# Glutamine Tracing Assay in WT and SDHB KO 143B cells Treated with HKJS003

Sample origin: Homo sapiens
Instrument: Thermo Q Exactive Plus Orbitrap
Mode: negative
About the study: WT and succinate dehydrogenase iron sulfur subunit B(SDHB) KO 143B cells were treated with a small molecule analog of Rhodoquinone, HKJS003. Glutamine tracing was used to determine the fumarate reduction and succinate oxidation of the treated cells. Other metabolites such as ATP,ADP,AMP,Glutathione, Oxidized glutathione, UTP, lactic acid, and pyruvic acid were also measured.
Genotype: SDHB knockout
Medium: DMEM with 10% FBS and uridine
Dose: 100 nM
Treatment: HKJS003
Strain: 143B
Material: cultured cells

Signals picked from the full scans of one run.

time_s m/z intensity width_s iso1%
576 254.105 4.5e4 6 -
576 227.094 4.5e4 4 -
576 238.085 4.4e4 6 -
576 261.110 4.3e4 4 -
577 117.009 2.9e5 9 -
577 92.033 2.8e5 13 -
577 480.983 2.5e5 12 16
577 131.083 2.5e5 133 -
577 139.031 1.7e5 14 -
577 116.006 1.6e5 13 -
577 158.035 1.5e5 19 -
577 230.991 1.2e5 9 -
577 143.035 1.2e5 6 -
577 124.039 8.0e4 49 -
577 132.945 7.1e4 7 -
577 380.945 5.7e4 12 -
577 428.857 5.7e4 20 -
577 294.928 5.6e4 13 -
577 586.855 5.2e4 13 -
577 133.063 5.2e4 10 -
577 447.818 5.1e4 19 -
577 227.069 4.8e4 7 -
577 155.107 4.6e4 6 -
577 268.096 4.6e4 4 -
577 266.116 4.5e4 6 -
577 238.073 4.3e4 6 -
579 196.950 2.4e5 14 -
579 71.012 2.3e5 17 -
579 72.992 1.3e5 16 -
579 275.022 1.1e5 9 -
579 241.987 1.0e5 13 -
579 242.990 9.5e4 10 -
579 298.859 8.9e4 16 -
579 104.034 8.5e4 27 -
579 478.922 6.7e4 12 -
579 556.787 5.3e4 20 -
579 322.985 5.2e4 13 -
579 554.779 4.6e4 17 -
579 610.800 2.4e5 16 6
579 319.037 2.4e5 13 -
579 488.878 1.4e5 14 -
579 652.757 7.7e4 18 16
579 472.934 5.0e4 14 -
580 276.980 1.9e5 13 -
580 222.057 1.4e5 10 -
580 178.939 1.4e5 16 -
580 374.957 1.0e5 12 -
580 279.035 1.0e5 7 -
580 282.045 8.5e4 7 -
580 73.019 7.9e4 12 -
580 140.976 7.3e4 16 -
580 336.062 6.5e4 4 -
580 284.062 5.9e4 4 -
580 330.880 5.8e4 25 -
580 281.042 4.8e4 9 -
581 278.032 1.2e5 7 -
581 295.988 5.0e4 13 -
582 169.993 2.3e5 12 -
582 150.979 1.4e5 14 -
582 165.018 1.2e5 14 -
582 316.869 1.1e5 13 -
582 96.999 1.1e5 6 -
582 280.036 9.9e4 19 -
582 278.975 9.0e4 14 -
582 429.021 8.1e4 12 -
582 232.990 8.1e4 14 -
582 74.998 6.6e4 10 -
582 176.927 5.8e4 12 -
582 234.985 5.7e4 9 -
582 398.886 5.6e4 14 -
582 436.828 1.7e5 20 6
582 388.890 4.6e4 12 -
583 117.019 2.3e5 10 -
583 198.917 1.7e5 74 -
583 143.035 1.6e5 7 -
583 200.986 9.0e4 12 -
583 258.100 7.8e4 4 -
583 165.041 7.7e4 9 -
583 246.100 7.1e4 4 -
583 119.035 7.0e4 7 -
583 364.945 6.7e4 14 -
583 308.058 6.5e4 29 -
583 169.086 6.5e4 9 -
583 335.879 6.1e4 20 -
583 146.045 6.0e4 9 -
583 341.196 5.3e4 33 -
583 99.044 5.2e4 12 -
583 513.823 5.2e4 17 -
583 231.100 5.1e4 6 -
583 130.094 5.1e4 7 -
583 242.068 4.4e4 9 -
583 253.121 4.4e4 4 -
583 482.170 7.1e4 13 16
583 269.916 4.6e4 13 -
585 96.972 2.5e5 12 -
585 182.996 2.4e5 39 -
585 96.938 8.7e4 12 -
585 260.125 7.6e4 13 -
585 213.149 5.7e4 9 -
585 277.034 5.1e4 17 -
585 412.883 3.5e5 22 -
586 268.916 3.7e5 12 -
586 96.965 2.2e5 22 -
586 136.990 1.9e5 68 -
586 509.199 1.6e5 14 27
586 412.870 1.3e5 21 13
586 510.861 9.7e4 19 -
586 142.050 7.4e4 58 -
586 194.937 7.3e4 7 -
586 223.073 7.3e4 7 -
586 169.123 5.4e4 9 -
586 99.007 5.4e4 6 -
586 125.023 5.4e4 14 -
586 336.877 5.1e4 12 -
586 326.935 4.5e4 13 -
586 481.167 3.1e5 12 -
586 495.183 2.9e5 13 22
586 313.116 1.7e5 10 -
586 467.151 9.9e4 13 29
586 632.783 6.8e4 20 -
586 630.820 4.3e4 22 -
588 225.061 1.1e5 12 -
588 110.975 7.0e4 25 -
588 129.038 5.5e4 7 -
588 308.099 4.5e4 9 -
588 314.113 8.2e4 11 -
589 437.177 2.9e5 30 23
589 194.900 2.5e5 39 -
589 203.067 1.2e5 16 -
589 236.096 9.8e4 30 9
589 394.846 7.3e4 22 -
589 129.031 4.9e4 13 -
589 387.010 9.6e4 12 -
590 395.130 1.8e5 29 -
590 265.148 1.1e5 33 -
590 137.986 6.8e4 19 -
590 176.889 6.0e4 13 -
590 255.913 4.9e4 13 -
591 236.903 3.6e5 42 -
592 152.985 1.4e5 26 -
592 198.893 1.3e5 48 -
592 274.141 1.0e5 10 -
592 96.976 1.0e5 10 -
592 208.084 7.4e4 16 -
592 151.039 5.0e4 10 -
593 226.996 6.9e4 10 -
593 209.081 5.2e4 7 -
593 190.062 4.4e4 9 -
594 535.038 1.9e5 10 16
595 117.020 1.4e5 13 -
595 103.998 7.4e4 13 -
595 197.083 5.7e4 12 -
595 388.959 4.3e4 9 -
595 573.964 8.2e4 15 29
596 263.475 2.5e5 12 -
596 264.473 8.7e4 10 -
596 530.949 8.4e4 16 -
596 180.077 7.0e4 10 -
596 164.065 6.5e4 15 -
596 143.035 6.4e4 7 -
596 72.008 6.1e4 19 -
596 723.913 6.0e4 7 -
596 97.003 5.4e4 12 -
596 264.971 4.5e4 12 -
596 569.055 1.9e5 13 56
596 429.013 5.0e4 12 -
598 282.020 3.3e5 10 -
598 509.977 2.3e5 13 17
598 428.016 6.8e4 14 -
598 563.033 6.7e4 12 -
598 323.029 5.5e4 14 -
598 282.522 5.0e4 9 -
598 426.023 2.9e5 13 -
598 603.966 8.1e4 17 -
599 76.003 1.6e5 10 -
599 179.884 1.1e5 41 -
599 545.969 8.7e4 14 34
599 184.998 7.0e4 12 -
599 113.060 6.3e4 13 -
599 230.964 5.8e4 23 -
599 178.073 5.7e4 7 -
599 94.040 5.4e4 7 -
599 663.026 4.8e4 14 -
599 99.044 4.5e4 10 -
599 625.948 1.1e5 21 -
599 354.839 9.2e4 25 16
601 272.000 2.3e5 12 -
601 664.974 1.5e5 10 -
601 685.007 1.4e5 14 20
601 170.996 1.4e5 62 -
601 587.031 9.2e4 13 16
601 217.073 7.8e4 20 -
601 144.110 6.7e4 35 -
601 263.976 6.1e4 6 -
601 133.045 5.7e4 22 -
601 200.173 5.5e4 10 -
601 117.068 4.8e4 14 -
601 502.921 5.5e4 12 25
602 89.013 1.6e5 32 -
602 226.073 1.1e5 17 -
